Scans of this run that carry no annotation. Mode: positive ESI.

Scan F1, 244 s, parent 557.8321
High, over 20%:
89.061; 133.085; 177.111; 144.077; 166.088; 221.140; 70.066; 188.100; 199.070

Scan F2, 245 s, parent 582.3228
High, over 20%:
582.322
Mid, 5 to 20%:
129.101; 133.084; 166.089
Low, up to 5%:
229.158; 120.080; 144.078; 309.188; 86.098; 579.320; 178.112; 102.055

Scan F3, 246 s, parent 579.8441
High, over 20%:
133.086; 144.077; 177.114; 129.101; 89.060; 84.081; 136.073; 221.133; 201.138; 178.118; 150.062

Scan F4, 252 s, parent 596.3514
High, over 20%:
470.264; 344.172; 345.179; 343.164; 471.268; 596.356
Mid, 5 to 20%:
346.183; 593.334; 468.248; 469.256; 594.334; 472.272; 166.086

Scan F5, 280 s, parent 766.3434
High, over 20%:
580.260; 536.270; 519.244; 581.262; 537.273; 465.254
Mid, 5 to 20%:
422.246; 520.252; 582.260; 538.268; 766.347; 98.006; 91.054; 194.027; 611.222; 252.173; 361.191; 187.094; 442.117; 420.228; 518.251; 521.241
Low, up to 5%:
332.149; 339.156; 434.243; 285.093; 241.100; 242.101; 102.057; 393.200; 188.108; 608.245

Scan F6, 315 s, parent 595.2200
High, over 20%:
595.220
Low, up to 5%:
439.176; 218.153

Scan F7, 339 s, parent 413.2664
High, over 20%:
413.266
Mid, 5 to 20%:
411.251

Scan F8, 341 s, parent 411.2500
High, over 20%:
411.252
Low, up to 5%:
295.194

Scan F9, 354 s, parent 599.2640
High, over 20%:
311.126
Mid, 5 to 20%:
142.937; 312.129; 313.128; 599.263; 233.188

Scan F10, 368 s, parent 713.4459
High, over 20%:
713.446
Low, up to 5%:
713.292

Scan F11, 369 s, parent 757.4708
High, over 20%:
757.471
Low, up to 5%:
133.085

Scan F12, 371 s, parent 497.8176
High, over 20%:
133.085; 89.060; 481.261; 177.111; 147.080; 437.236; 349.184; 495.260; 305.157; 393.210; 451.228; 166.088
Mid, 5 to 20%:
144.077; 199.092; 191.106; 261.129; 438.242; 173.096; 482.268; 421.224; 259.205; 465.245; 221.135; 102.067; 375.200; 87.046; 188.106

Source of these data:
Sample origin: Homo sapiens
Acquired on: maXis
Preparation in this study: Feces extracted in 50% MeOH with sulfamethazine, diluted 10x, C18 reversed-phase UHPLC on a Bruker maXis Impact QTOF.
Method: C18 RP-UHPLC, Bruker maXis Impact
Material: feces
Clinical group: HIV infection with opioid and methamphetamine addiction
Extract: 50% methanol
Treatment: with buffer
Title: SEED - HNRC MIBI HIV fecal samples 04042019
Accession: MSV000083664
